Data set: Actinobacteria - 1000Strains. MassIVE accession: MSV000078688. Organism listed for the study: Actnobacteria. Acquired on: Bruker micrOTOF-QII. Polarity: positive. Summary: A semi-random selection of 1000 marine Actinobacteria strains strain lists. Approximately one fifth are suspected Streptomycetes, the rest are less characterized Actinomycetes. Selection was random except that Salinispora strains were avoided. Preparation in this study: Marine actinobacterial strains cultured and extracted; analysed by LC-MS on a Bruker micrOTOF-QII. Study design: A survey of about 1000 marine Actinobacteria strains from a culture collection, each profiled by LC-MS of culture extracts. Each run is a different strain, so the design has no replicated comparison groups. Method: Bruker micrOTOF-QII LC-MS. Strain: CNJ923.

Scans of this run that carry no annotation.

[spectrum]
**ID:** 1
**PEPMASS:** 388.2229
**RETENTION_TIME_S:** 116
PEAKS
1. mz = 166.0839 | height = 39
2. mz = 257.1267 | height = 41
3. mz = 259.1442 | height = 194
4. mz = 260.1448 | height = 39
5. mz = 299.2104 | height = 50
6. mz = 343.2013 | height = 587
7. mz = 344.2065 | height = 182
8. mz = 388.2217 | height = 999

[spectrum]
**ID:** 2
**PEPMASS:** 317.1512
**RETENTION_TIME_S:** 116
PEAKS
1. mz = 182.0941 | height = 38
2. mz = 184.0962 | height = 34
3. mz = 197.1109 | height = 36
4. mz = 243.1120 | height = 150
5. mz = 244.1220 | height = 25
6. mz = 257.1262 | height = 73
7. mz = 258.1347 | height = 87
8. mz = 273.1583 | height = 67
9. mz = 301.1181 | height = 42
10. mz = 317.1485 | height = 999

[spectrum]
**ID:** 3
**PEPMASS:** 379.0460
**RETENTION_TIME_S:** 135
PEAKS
1. mz = 253.0488 | height = 22
2. mz = 281.0414 | height = 22
3. mz = 295.0531 | height = 80
4. mz = 305.0439 | height = 80
5. mz = 306.0485 | height = 23
6. mz = 309.0389 | height = 51
7. mz = 310.0426 | height = 22
8. mz = 319.0257 | height = 65
9. mz = 333.0386 | height = 20
10. mz = 337.0333 | height = 158
11. mz = 338.0347 | height = 22
12. mz = 351.0497 | height = 484
13. mz = 352.0507 | height = 90
14. mz = 353.0543 | height = 25
15. mz = 361.0341 | height = 101
16. mz = 362.0388 | height = 55
17. mz = 363.0464 | height = 25
18. mz = 379.0446 | height = 999

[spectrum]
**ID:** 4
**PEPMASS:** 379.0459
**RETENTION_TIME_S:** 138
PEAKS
1. mz = 188.1122 | height = 38
2. mz = 295.0572 | height = 52
3. mz = 305.0459 | height = 45
4. mz = 309.0404 | height = 82
5. mz = 319.0302 | height = 27
6. mz = 337.0348 | height = 250
7. mz = 338.0377 | height = 29
8. mz = 351.0500 | height = 483
9. mz = 352.0529 | height = 157
10. mz = 361.0394 | height = 147
11. mz = 362.0392 | height = 36
12. mz = 363.0475 | height = 34
13. mz = 379.0447 | height = 999

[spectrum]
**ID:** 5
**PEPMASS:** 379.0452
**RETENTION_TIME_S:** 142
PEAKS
1. mz = 295.0588 | height = 46
2. mz = 305.0461 | height = 92
3. mz = 309.0359 | height = 120
4. mz = 319.0223 | height = 116
5. mz = 337.0337 | height = 228
6. mz = 351.0489 | height = 430
7. mz = 352.0591 | height = 65
8. mz = 361.0339 | height = 102
9. mz = 362.0378 | height = 58
10. mz = 379.0446 | height = 999

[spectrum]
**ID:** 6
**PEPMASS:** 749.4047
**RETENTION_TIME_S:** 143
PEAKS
1. mz = 315.1190 | height = 28
2. mz = 333.1308 | height = 38
3. mz = 355.1552 | height = 27
4. mz = 381.2252 | height = 135
5. mz = 382.2240 | height = 32
6. mz = 439.2578 | height = 31
7. mz = 691.3698 | height = 52
8. mz = 731.3959 | height = 81
9. mz = 732.4050 | height = 54
10. mz = 746.3994 | height = 38
11. mz = 747.3928 | height = 37
12. mz = 749.4103 | height = 999

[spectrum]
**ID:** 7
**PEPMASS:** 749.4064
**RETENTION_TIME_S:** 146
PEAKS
1. mz = 333.1364 | height = 41
2. mz = 337.1978 | height = 62
3. mz = 381.2230 | height = 188
4. mz = 382.2302 | height = 72
5. mz = 731.4030 | height = 92
6. mz = 732.4018 | height = 52
7. mz = 747.3958 | height = 138
8. mz = 749.4071 | height = 999

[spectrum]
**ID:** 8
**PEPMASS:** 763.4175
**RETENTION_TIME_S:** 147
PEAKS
1. mz = 381.2200 | height = 231
2. mz = 382.2282 | height = 30
3. mz = 421.2500 | height = 38
4. mz = 439.2671 | height = 45
5. mz = 547.2792 | height = 47
6. mz = 705.3832 | height = 47
7. mz = 731.4039 | height = 29
8. mz = 745.4114 | height = 82
9. mz = 746.4028 | height = 49
10. mz = 747.4069 | height = 28
11. mz = 761.3843 | height = 28
12. mz = 763.4216 | height = 999

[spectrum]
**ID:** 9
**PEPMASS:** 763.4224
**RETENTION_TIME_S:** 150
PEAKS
1. mz = 337.1966 | height = 36
2. mz = 338.2013 | height = 22
3. mz = 347.1473 | height = 17
4. mz = 381.2234 | height = 153
5. mz = 382.2218 | height = 44
6. mz = 421.2577 | height = 18
7. mz = 439.2589 | height = 25
8. mz = 705.3841 | height = 26
9. mz = 727.3935 | height = 27
10. mz = 731.3931 | height = 14
11. mz = 745.4155 | height = 107
12. mz = 746.4214 | height = 52
13. mz = 747.4189 | height = 14
14. mz = 761.4139 | height = 14
15. mz = 763.4267 | height = 999

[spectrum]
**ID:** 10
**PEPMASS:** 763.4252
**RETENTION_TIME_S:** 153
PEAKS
1. mz = 315.1203 | height = 15
2. mz = 337.1974 | height = 35
3. mz = 338.1969 | height = 13
4. mz = 347.1454 | height = 33
5. mz = 369.1684 | height = 16
6. mz = 381.2240 | height = 115
7. mz = 382.2275 | height = 26
8. mz = 387.1767 | height = 11
9. mz = 405.1900 | height = 14
10. mz = 439.2636 | height = 26
11. mz = 701.3956 | height = 15
12. mz = 705.3787 | height = 30
13. mz = 727.4039 | height = 14
14. mz = 745.4107 | height = 100
15. mz = 746.4166 | height = 48
16. mz = 747.4211 | height = 15
17. mz = 761.4075 | height = 23
18. mz = 763.4238 | height = 999

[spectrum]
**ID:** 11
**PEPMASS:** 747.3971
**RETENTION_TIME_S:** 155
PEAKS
1. mz = 297.1285 | height = 16
2. mz = 337.1945 | height = 33
3. mz = 381.2240 | height = 164
4. mz = 382.2253 | height = 36
5. mz = 427.1953 | height = 23
6. mz = 439.2670 | height = 20
7. mz = 471.2199 | height = 38
8. mz = 511.2791 | height = 21
9. mz = 529.2723 | height = 31
10. mz = 537.3083 | height = 17
11. mz = 555.3130 | height = 203
12. mz = 556.3156 | height = 76
13. mz = 557.3062 | height = 15
14. mz = 573.3009 | height = 63
15. mz = 574.3040 | height = 25
16. mz = 729.3842 | height = 19
17. mz = 745.4109 | height = 280
18. mz = 747.3946 | height = 999

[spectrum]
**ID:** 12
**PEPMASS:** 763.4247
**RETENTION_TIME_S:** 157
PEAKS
1. mz = 337.1975 | height = 31
2. mz = 347.1470 | height = 27
3. mz = 369.1682 | height = 25
4. mz = 381.2259 | height = 173
5. mz = 382.2292 | height = 45
6. mz = 405.1942 | height = 22
7. mz = 439.2616 | height = 19
8. mz = 701.3813 | height = 25
9. mz = 705.3765 | height = 17
10. mz = 706.3926 | height = 23
11. mz = 731.4014 | height = 19
12. mz = 745.4164 | height = 94
13. mz = 746.4205 | height = 51
14. mz = 747.4210 | height = 19
15. mz = 761.4152 | height = 85
16. mz = 763.4236 | height = 999

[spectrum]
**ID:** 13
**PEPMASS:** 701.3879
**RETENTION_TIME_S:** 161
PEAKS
1. mz = 297.1318 | height = 15
2. mz = 299.1249 | height = 27
3. mz = 323.1823 | height = 36
4. mz = 357.1681 | height = 17
5. mz = 367.2098 | height = 164
6. mz = 368.2126 | height = 44
7. mz = 381.2249 | height = 78
8. mz = 382.2295 | height = 19
9. mz = 425.2527 | height = 32
10. mz = 439.2700 | height = 13
11. mz = 623.3398 | height = 52
12. mz = 624.3457 | height = 16
13. mz = 639.3536 | height = 14
14. mz = 643.3481 | height = 28
15. mz = 683.3776 | height = 85
16. mz = 684.3849 | height = 45
17. mz = 685.3772 | height = 13
18. mz = 701.3880 | height = 999

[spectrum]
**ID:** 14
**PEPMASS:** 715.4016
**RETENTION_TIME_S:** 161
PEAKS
1. mz = 299.1252 | height = 38
2. mz = 337.1977 | height = 46
3. mz = 338.1982 | height = 14
4. mz = 381.2249 | height = 207
5. mz = 382.2274 | height = 42
6. mz = 421.2518 | height = 13
7. mz = 439.2669 | height = 34
8. mz = 440.2673 | height = 14
9. mz = 613.3355 | height = 18
10. mz = 631.3126 | height = 11
11. mz = 637.3564 | height = 42
12. mz = 638.3595 | height = 18
13. mz = 657.3597 | height = 35
14. mz = 658.3601 | height = 12
15. mz = 697.3925 | height = 34
16. mz = 698.4043 | height = 12
17. mz = 713.3890 | height = 13
18. mz = 715.4044 | height = 999

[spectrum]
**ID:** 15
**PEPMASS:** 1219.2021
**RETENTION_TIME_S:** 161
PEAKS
1. mz = 317.2864 | height = 142
2. mz = 335.2954 | height = 163
3. mz = 443.3163 | height = 226
4. mz = 461.3274 | height = 414
5. mz = 479.3379 | height = 552
6. mz = 480.3403 | height = 217
7. mz = 489.3575 | height = 243
8. mz = 497.3467 | height = 944
9. mz = 498.3513 | height = 250
10. mz = 507.3669 | height = 282
11. mz = 508.3711 | height = 144
12. mz = 515.3577 | height = 999
13. mz = 516.3624 | height = 279
14. mz = 525.3800 | height = 434
15. mz = 526.3809 | height = 168
16. mz = 533.3680 | height = 207
17. mz = 543.3890 | height = 330
18. mz = 544.3953 | height = 147

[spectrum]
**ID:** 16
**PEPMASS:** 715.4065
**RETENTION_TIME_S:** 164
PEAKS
1. mz = 297.1304 | height = 13
2. mz = 299.1252 | height = 27
3. mz = 337.1981 | height = 35
4. mz = 366.1886 | height = 34
5. mz = 366.6908 | height = 17
6. mz = 381.2258 | height = 202
7. mz = 382.2274 | height = 38
8. mz = 439.2648 | height = 27
9. mz = 613.3330 | height = 12
10. mz = 637.3564 | height = 35
11. mz = 638.3587 | height = 17
12. mz = 657.3626 | height = 29
13. mz = 658.3642 | height = 12
14. mz = 697.3923 | height = 44
15. mz = 698.3959 | height = 21
16. mz = 703.8939 | height = 13
17. mz = 713.3940 | height = 12
18. mz = 715.4064 | height = 999

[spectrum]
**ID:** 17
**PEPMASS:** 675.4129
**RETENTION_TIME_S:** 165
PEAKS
1. mz = 209.1482 | height = 414
2. mz = 223.1095 | height = 339
3. mz = 241.1230 | height = 258
4. mz = 281.1527 | height = 447
5. mz = 287.1951 | height = 271
6. mz = 299.1614 | height = 380
7. mz = 305.2087 | height = 358
8. mz = 309.1532 | height = 238
9. mz = 377.2096 | height = 350
10. mz = 567.3444 | height = 590
11. mz = 568.3487 | height = 258
12. mz = 585.3555 | height = 999
13. mz = 586.3594 | height = 499
14. mz = 603.3663 | height = 845
15. mz = 604.3713 | height = 497
16. mz = 621.3795 | height = 584
17. mz = 622.3796 | height = 260
18. mz = 639.3873 | height = 341

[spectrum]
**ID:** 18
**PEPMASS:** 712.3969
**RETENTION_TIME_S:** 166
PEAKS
1. mz = 297.1315 | height = 62
2. mz = 299.1259 | height = 145
3. mz = 337.1985 | height = 209
4. mz = 366.1883 | height = 146
5. mz = 366.6920 | height = 105
6. mz = 381.2240 | height = 999
7. mz = 382.2283 | height = 87
8. mz = 439.2658 | height = 156
9. mz = 613.3328 | height = 79
10. mz = 637.3568 | height = 155
11. mz = 653.3627 | height = 61
12. mz = 657.3613 | height = 164
13. mz = 694.3856 | height = 63
14. mz = 697.3917 | height = 350
15. mz = 698.3945 | height = 85
16. mz = 703.3883 | height = 136
17. mz = 703.8891 | height = 127
18. mz = 712.3942 | height = 87

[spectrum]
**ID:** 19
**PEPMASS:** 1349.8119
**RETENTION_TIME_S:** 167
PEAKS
1. mz = 209.1511 | height = 76
2. mz = 299.1642 | height = 70
3. mz = 305.2113 | height = 76
4. mz = 323.2205 | height = 80
5. mz = 341.2299 | height = 77
6. mz = 567.3453 | height = 152
7. mz = 585.3574 | height = 488
8. mz = 586.3600 | height = 191
9. mz = 603.3691 | height = 999
10. mz = 604.3712 | height = 358
11. mz = 605.3723 | height = 76
12. mz = 621.3799 | height = 973
13. mz = 622.3824 | height = 395
14. mz = 623.3845 | height = 82
15. mz = 639.3892 | height = 740
16. mz = 640.3924 | height = 276
17. mz = 657.3994 | height = 237
18. mz = 658.4014 | height = 104

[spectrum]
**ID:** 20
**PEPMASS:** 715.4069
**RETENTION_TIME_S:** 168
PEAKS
1. mz = 253.1050 | height = 12
2. mz = 297.1336 | height = 17
3. mz = 299.1254 | height = 28
4. mz = 337.1982 | height = 49
5. mz = 366.1885 | height = 12
6. mz = 381.2250 | height = 209
7. mz = 382.2282 | height = 46
8. mz = 439.2660 | height = 25
9. mz = 613.3348 | height = 11
10. mz = 637.3557 | height = 32
11. mz = 638.3589 | height = 12
12. mz = 653.3641 | height = 13
13. mz = 657.3627 | height = 24
14. mz = 694.8854 | height = 12
15. mz = 697.3935 | height = 75
16. mz = 698.3967 | height = 39
17. mz = 713.3865 | height = 23
18. mz = 715.4045 | height = 999

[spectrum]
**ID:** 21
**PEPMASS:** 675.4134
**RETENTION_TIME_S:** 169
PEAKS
1. mz = 209.1490 | height = 550
2. mz = 223.1112 | height = 389
3. mz = 241.1227 | height = 340
4. mz = 281.1531 | height = 468
5. mz = 287.1953 | height = 312
6. mz = 299.1645 | height = 522
7. mz = 305.2088 | height = 357
8. mz = 309.1525 | height = 383
9. mz = 311.1686 | height = 314
10. mz = 377.2108 | height = 385
11. mz = 567.3451 | height = 537
12. mz = 585.3564 | height = 999
13. mz = 586.3590 | height = 452
14. mz = 603.3668 | height = 971
15. mz = 604.3732 | height = 535
16. mz = 621.3787 | height = 677
17. mz = 639.3888 | height = 497
18. mz = 657.4000 | height = 376

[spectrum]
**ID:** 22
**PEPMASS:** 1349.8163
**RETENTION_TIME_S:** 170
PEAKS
1. mz = 209.1508 | height = 87
2. mz = 299.1649 | height = 94
3. mz = 305.2099 | height = 88
4. mz = 323.2213 | height = 88
5. mz = 377.2113 | height = 92
6. mz = 567.3444 | height = 140
7. mz = 585.3571 | height = 456
8. mz = 586.3599 | height = 164
9. mz = 603.3693 | height = 873
10. mz = 604.3714 | height = 376
11. mz = 605.3749 | height = 88
12. mz = 621.3802 | height = 925
13. mz = 622.3820 | height = 347
14. mz = 639.3905 | height = 999
15. mz = 640.3931 | height = 384
16. mz = 641.3967 | height = 84
17. mz = 657.4005 | height = 569
18. mz = 658.4023 | height = 173

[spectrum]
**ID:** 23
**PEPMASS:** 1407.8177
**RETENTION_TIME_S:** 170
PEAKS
1. mz = 697.3920 | height = 77
2. mz = 698.3974 | height = 37
3. mz = 713.3867 | height = 95
4. mz = 714.3901 | height = 37
5. mz = 715.4045 | height = 999
6. mz = 716.4071 | height = 363
7. mz = 717.4098 | height = 99
8. mz = 729.4183 | height = 127
9. mz = 730.4194 | height = 76

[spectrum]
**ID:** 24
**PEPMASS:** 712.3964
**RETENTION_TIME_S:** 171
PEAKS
1. mz = 299.1253 | height = 151
2. mz = 337.1978 | height = 230
3. mz = 355.1181 | height = 172
4. mz = 366.1942 | height = 197
5. mz = 373.1949 | height = 281
6. mz = 379.2060 | height = 141
7. mz = 381.2251 | height = 999
8. mz = 439.2669 | height = 172
9. mz = 637.3545 | height = 208
10. mz = 657.3606 | height = 125
11. mz = 679.3790 | height = 143
12. mz = 694.3902 | height = 185
13. mz = 694.8854 | height = 126
14. mz = 695.3779 | height = 262
15. mz = 697.3912 | height = 506
16. mz = 701.8922 | height = 115
17. mz = 710.3966 | height = 146
18. mz = 712.4033 | height = 275

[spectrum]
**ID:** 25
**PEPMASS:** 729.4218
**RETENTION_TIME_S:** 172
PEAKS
1. mz = 253.1065 | height = 11
2. mz = 297.1335 | height = 13
3. mz = 299.1247 | height = 24
4. mz = 351.2131 | height = 48
5. mz = 352.2191 | height = 12
6. mz = 357.1646 | height = 9
7. mz = 373.1970 | height = 10
8. mz = 395.2406 | height = 237
9. mz = 396.2442 | height = 43
10. mz = 435.2729 | height = 14
11. mz = 453.2810 | height = 25
12. mz = 631.3079 | height = 10
13. mz = 651.3716 | height = 26
14. mz = 652.3741 | height = 9
15. mz = 671.3749 | height = 15
16. mz = 711.4070 | height = 71
17. mz = 712.4110 | height = 29
18. mz = 729.4210 | height = 999

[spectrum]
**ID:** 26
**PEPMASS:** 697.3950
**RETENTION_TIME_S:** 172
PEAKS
1. mz = 297.1331 | height = 12
2. mz = 299.1267 | height = 25
3. mz = 335.2204 | height = 14
4. mz = 337.1979 | height = 54
5. mz = 347.1630 | height = 11
6. mz = 363.2147 | height = 16
7. mz = 381.2251 | height = 159
8. mz = 382.2287 | height = 29
9. mz = 385.1576 | height = 16
10. mz = 403.2446 | height = 11
11. mz = 421.2530 | height = 40
12. mz = 619.3472 | height = 38
13. mz = 620.3461 | height = 16
14. mz = 643.3582 | height = 10
15. mz = 679.3771 | height = 16
16. mz = 680.3824 | height = 12
17. mz = 695.3857 | height = 16
18. mz = 697.3935 | height = 999

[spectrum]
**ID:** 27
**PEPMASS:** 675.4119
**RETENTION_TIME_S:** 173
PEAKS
1. mz = 209.1466 | height = 521
2. mz = 223.1115 | height = 312
3. mz = 241.1246 | height = 391
4. mz = 281.1527 | height = 369
5. mz = 299.1636 | height = 738
6. mz = 305.2059 | height = 364
7. mz = 309.1524 | height = 393
8. mz = 377.2125 | height = 435
9. mz = 567.3430 | height = 585
10. mz = 585.3549 | height = 999
11. mz = 586.3578 | height = 537
12. mz = 603.3680 | height = 843
13. mz = 604.3689 | height = 430
14. mz = 621.3795 | height = 682
15. mz = 622.3815 | height = 338
16. mz = 639.3910 | height = 527
17. mz = 640.3865 | height = 320
18. mz = 657.4028 | height = 332

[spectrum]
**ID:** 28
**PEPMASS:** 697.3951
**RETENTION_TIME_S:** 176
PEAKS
1. mz = 297.1341 | height = 10
2. mz = 299.1271 | height = 11
3. mz = 321.1478 | height = 10
4. mz = 335.2189 | height = 14
5. mz = 337.1968 | height = 38
6. mz = 338.2006 | height = 9
7. mz = 347.1662 | height = 10
8. mz = 381.2252 | height = 111
9. mz = 382.2279 | height = 23
10. mz = 385.1627 | height = 24
11. mz = 403.2474 | height = 10
12. mz = 421.2562 | height = 42
13. mz = 613.3014 | height = 10
14. mz = 619.3433 | height = 23
15. mz = 661.3727 | height = 14
16. mz = 679.3800 | height = 12
17. mz = 695.3788 | height = 17
18. mz = 697.3948 | height = 999

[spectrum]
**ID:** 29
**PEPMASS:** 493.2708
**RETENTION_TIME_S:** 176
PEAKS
1. mz = 183.0766 | height = 293
2. mz = 225.1295 | height = 264
3. mz = 235.1454 | height = 267
4. mz = 249.1632 | height = 386
5. mz = 251.1688 | height = 301
6. mz = 261.1638 | height = 566
7. mz = 267.1749 | height = 313
8. mz = 269.1888 | height = 270
9. mz = 277.1585 | height = 549
10. mz = 279.1751 | height = 932
11. mz = 295.1687 | height = 354
12. mz = 297.1854 | height = 297
13. mz = 321.1862 | height = 416
14. mz = 441.2514 | height = 381
15. mz = 442.2407 | height = 414
16. mz = 459.2625 | height = 797
17. mz = 460.2542 | height = 265
18. mz = 477.2732 | height = 999

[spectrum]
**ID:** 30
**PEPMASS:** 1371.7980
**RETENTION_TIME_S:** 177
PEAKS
1. mz = 387.1903 | height = 43
2. mz = 409.1766 | height = 44
3. mz = 695.3712 | height = 67
4. mz = 697.3937 | height = 999
5. mz = 698.3977 | height = 432
6. mz = 699.4008 | height = 105
